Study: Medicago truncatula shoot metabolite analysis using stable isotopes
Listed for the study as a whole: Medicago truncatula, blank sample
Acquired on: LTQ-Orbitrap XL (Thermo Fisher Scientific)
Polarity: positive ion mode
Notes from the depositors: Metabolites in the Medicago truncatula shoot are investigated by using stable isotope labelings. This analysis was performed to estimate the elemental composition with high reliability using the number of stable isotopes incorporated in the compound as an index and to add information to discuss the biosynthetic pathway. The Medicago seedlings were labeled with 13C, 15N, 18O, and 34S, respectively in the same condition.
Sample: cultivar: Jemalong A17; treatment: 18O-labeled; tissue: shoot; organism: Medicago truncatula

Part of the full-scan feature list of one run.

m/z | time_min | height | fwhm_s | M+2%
137.106 | 14.25 | 1.3e5 | 11 | -
249.061 | 14.25 | 1.3e5 | 10 | -
312.129 | 14.29 | 5.5e5 | 10 | 11
263.096 | 14.29 | 2.5e5 | 8 | -
144.048 | 14.32 | 5.4e5 | 10 | -
166.086 | 14.32 | 4.8e5 | 23 | -
195.088 | 14.32 | 4.8e5 | 19 | -
342.140 | 14.32 | 2.7e5 | 10 | 13
347.095 | 14.32 | 1.5e5 | 10 | -
325.150 | 14.32 | 1.3e5 | 8 | -
307.103 | 14.32 | 1.2e5 | 10 | -
305.087 | 14.35 | 2.5e5 | 12 | 8
320.109 | 14.35 | 2.0e5 | 10 | -
327.069 | 14.39 | 4.7e5 | 12 | 6
245.096 | 14.39 | 3.4e5 | 10 | 28
391.088 | 14.39 | 2.4e5 | 12 | 8
372.187 | 14.39 | 1.2e5 | 10 | -
102.034 | 14.42 | 3.3e5 | 50 | -
190.108 | 14.42 | 1.1e5 | 10 | -
361.140 | 14.46 | 1.3e5 | 10 | -
185.544 | 14.49 | 2.5e5 | 10 | -
111.044 | 14.49 | 2.3e5 | 10 | -
458.189 | 14.49 | 2.3e5 | 12 | 7
336.166 | 14.49 | 2.1e5 | 10 | -
273.097 | 14.49 | 2.0e5 | 10 | -
255.086 | 14.49 | 1.7e5 | 10 | -
456.185 | 14.49 | 1.2e5 | 10 | -
121.086 | 14.52 | 1.7e5 | 8 | -
269.125 | 14.56 | 1.7e5 | 8 | -
307.081 | 14.59 | 1.3e5 | 10 | -
590.221 | 14.66 | 1.5e5 | 10 | -
350.152 | 14.66 | 1.4e5 | 8 | -
120.081 | 14.70 | 4.3e5 | 8 | -
237.087 | 14.70 | 1.3e5 | 10 | -
102.055 | 14.73 | 2.4e5 | 333 | -
133.061 | 14.76 | 6.4e5 | 30 | -
319.137 | 14.76 | 5.1e5 | 20 | -
195.088 | 14.76 | 5.0e5 | 77 | -
416.213 | 14.76 | 3.8e5 | 9 | -
167.013 | 14.76 | 3.8e5 | 86 | -
125.986 | 14.76 | 3.4e5 | 64 | -
313.090 | 14.76 | 3.1e5 | 10 | -
289.092 | 14.76 | 2.2e5 | 9 | -
456.187 | 14.79 | 3.8e5 | 9 | -
421.169 | 14.79 | 3.1e5 | 7 | -
166.077 | 14.79 | 2.6e5 | 11 | -
250.039 | 14.79 | 2.5e5 | 11 | -
492.190 | 14.79 | 2.5e5 | 7 | -
166.072 | 14.79 | 2.0e5 | 9 | -
166.101 | 14.79 | 1.9e5 | 9 | -
410.193 | 14.79 | 1.3e5 | 11 | 27
341.157 | 14.79 | 1.2e5 | 5 | -
345.070 | 14.79 | 1.2e5 | 14 | -
349.093 | 14.79 | 1.1e5 | 9 | -
149.060 | 14.82 | 5.5e5 | 9 | -
488.167 | 14.82 | 5.5e5 | 9 | 24
103.054 | 14.82 | 3.5e5 | 9 | -
131.049 | 14.82 | 2.4e5 | 7 | -
534.192 | 14.82 | 2.2e5 | 11 | -
120.079 | 14.82 | 2.2e5 | 9 | -
556.364 | 14.82 | 2.2e5 | 9 | -
120.083 | 14.82 | 2.1e5 | 9 | -
462.234 | 14.82 | 1.8e5 | 12 | -
369.113 | 14.82 | 1.5e5 | 9 | -
485.214 | 14.82 | 1.3e5 | 9 | -
107.049 | 14.82 | 1.2e5 | 7 | -
148.076 | 14.82 | 1.2e5 | 9 | -
120.085 | 14.82 | 1.1e5 | 9 | -
323.088 | 14.85 | 6.4e5 | 12 | 24
167.083 | 14.85 | 3.3e5 | 5 | -
454.171 | 14.85 | 3.1e5 | 10 | -
382.171 | 14.88 | 5.0e5 | 9 | -
166.078 | 14.88 | 4.6e5 | 10 | 6
547.251 | 14.88 | 4.1e5 | 9 | -
404.153 | 14.88 | 2.6e5 | 7 | -
526.242 | 14.88 | 2.1e5 | 7 | -
524.238 | 14.88 | 1.4e5 | 7 | -
498.129 | 14.88 | 1.2e5 | 9 | -
187.542 | 14.91 | 5.5e5 | 10 | -
359.159 | 14.91 | 4.4e5 | 9 | -
311.074 | 14.91 | 2.9e5 | 16 | -
611.180 | 14.91 | 2.5e5 | 9 | -
186.956 | 14.91 | 2.2e5 | 216 | -
379.055 | 14.91 | 1.6e5 | 10 | -
357.155 | 14.91 | 1.3e5 | 9 | -
158.961 | 14.91 | 1.3e5 | 127 | -
627.145 | 14.91 | 1.3e5 | 9 | -
333.050 | 14.91 | 1.2e5 | 10 | -
389.041 | 14.91 | 1.2e5 | 7 | -
333.059 | 14.91 | 1.2e5 | 10 | -
383.145 | 14.91 | 1.1e5 | 9 | -
231.050 | 14.94 | 4.9e5 | 9 | 8
277.092 | 14.94 | 4.3e5 | 9 | 8
127.039 | 14.94 | 3.2e5 | 9 | -
314.076 | 14.94 | 1.9e5 | 9 | -
340.161 | 14.94 | 1.8e5 | 9 | -
606.225 | 14.94 | 1.7e5 | 7 | -
176.034 | 14.94 | 1.5e5 | 10 | -
334.150 | 14.94 | 1.5e5 | 9 | -
342.213 | 14.94 | 1.1e5 | 10 | -
